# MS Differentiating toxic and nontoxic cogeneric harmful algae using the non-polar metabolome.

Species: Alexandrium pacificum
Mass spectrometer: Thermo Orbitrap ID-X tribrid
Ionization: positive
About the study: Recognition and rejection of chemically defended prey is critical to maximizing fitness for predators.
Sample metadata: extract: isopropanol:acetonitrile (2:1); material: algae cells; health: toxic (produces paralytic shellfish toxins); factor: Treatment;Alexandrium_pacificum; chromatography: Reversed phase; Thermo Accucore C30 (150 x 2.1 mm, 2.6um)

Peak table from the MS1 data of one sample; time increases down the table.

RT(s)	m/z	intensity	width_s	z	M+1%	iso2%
126	394.353	8.6e5	6	-	-	-
126	285.290	3.1e6	3	1	19	-
126	746.520	1.6e6	3	1	47	-
126	626.426	1.2e6	4	1	47	-
126	641.188	8.3e5	3	1	38	-
126	701.246	8.2e5	3	1	53	-
126	512.431	5.6e5	18	-	-	-
127	468.389	1.6e6	3	1	14	-
127	635.466	1.3e6	2	1	34	-
127	735.498	1.1e6	2	1	55	-
127	653.477	8.7e5	2	-	-	-
127	414.358	8.6e5	6	1	24	-
127	630.511	5.9e5	2	-	-	-
127	424.363	1.2e6	3	-	-	-
127	730.543	6.4e5	2	-	-	-
128	426.394	9.3e5	4	1	21	-
128	774.558	8.7e5	3	1	54	-
128	935.534	5.1e5	3	1	54	-
129	856.557	3.2e6	3	1	63	14
129	618.380	1.8e6	3	1	49	12
129	730.531	1.5e6	3	1	47	-
129	381.336	1.5e6	3	1	23	-
129	576.332	1.3e6	3	1	35	-
129	930.579	1.3e6	3	1	47	26
129	548.301	1.2e6	3	1	30	-
129	468.441	1.1e6	4	1	33	-
129	531.274	1.1e6	3	1	37	-
129	719.470	9.7e5	2	-	-	-
129	465.369	7.1e5	2	-	-	-
129	632.395	7.0e5	3	1	50	-
129	490.386	6.6e5	3	-	-	-
129	380.337	6.5e5	3	-	-	-
129	488.373	5.7e5	2	-	-	-
129	363.311	5.7e5	3	-	-	-
129	870.572	1.4e6	3	1	57	-
129	835.530	1.2e6	3	1	67	-
129	482.457	8.9e5	4	1	26	-
129	590.351	8.4e5	3	1	39	-
129	848.585	7.5e5	3	1	67	-
129	440.410	7.5e5	4	-	-	-
129	830.574	7.2e5	2	-	-	-
129	660.429	7.1e5	3	1	40	-
130	642.479	4.3e6	3	1	29	9
130	420.311	4.2e6	3	1	25	-
130	732.484	3.4e6	3	1	54	13
130	686.505	3.0e6	3	1	33	-
130	744.505	2.2e6	3	1	45	-
130	403.284	1.9e6	3	1	38	-
130	1278.745	1.4e6	2	1	88	39
130	456.405	9.8e5	10	1	33	-
130	755.521	9.6e5	3	1	60	-
130	398.363	9.5e5	8	-	-	-
130	1055.622	9.3e5	2	1	70	-
130	311.237	6.7e5	3	-	-	-
130	630.379	5.9e5	3	-	-	-
130	1283.701	5.7e5	2	1	76	59
130	571.342	5.7e5	2	1	33	-
130	854.493	4.4e6	3	1	45	10
130	409.379	1.3e6	3	1	24	-
130	312.363	8.9e5	3	-	-	-
130	352.321	8.7e5	7	1	28	-
130	659.287	8.1e5	3	-	-	-
130	353.305	7.2e5	4	-	-	-
130	704.452	5.6e5	3	1	51	-
131	637.305	2.4e6	3	1	39	-
131	504.390	8.4e5	3	-	-	-
131	496.436	5.5e5	7	1	27	-
131	435.395	4.2e6	3	1	28	-
131	656.452	3.2e6	3	1	45	9
131	510.364	6.4e5	3	-	-	-
131	420.332	6.2e5	3	-	-	-
131	702.536	5.4e5	6	-	-	-
132	609.198	2.5e6	3	1	31	14
132	510.400	2.1e6	3	1	29	-
132	980.558	1.9e6	5	1	54	20
132	353.389	1.4e6	4	1	24	-
132	669.256	1.4e6	4	1	56	15
132	658.510	7.7e5	6	-	-	-
132	1218.392	7.3e5	3	1	40	-
132	962.547	7.1e5	4	1	56	-
132	915.559	6.5e5	2	1	47	-
132	515.355	5.6e5	3	-	-	-
132	424.264	5.6e5	3	-	-	-
132	758.472	5.5e5	3	-	-	-
132	559.382	5.3e5	3	-	-	-
132	1217.389	5.2e5	3	-	-	-
132	356.316	2.4e6	3	1	27	-
132	584.416	2.0e6	3	-	-	-
132	516.389	9.3e5	4	1	26	-
132	279.232	9.2e5	3	-	-	-
132	614.484	7.6e5	7	-	-	-
132	333.240	6.2e5	4	-	-	-
132	844.557	6.0e5	3	1	62	-
132	523.374	5.7e5	3	-	-	-
133	466.374	1.7e6	3	1	21	-
133	868.509	9.8e5	3	1	46	-
133	348.203	9.1e5	3	-	-	-
133	412.379	8.5e5	4	1	28	-
133	471.329	6.6e5	3	-	-	-
133	540.462	6.2e5	15	-	-	-
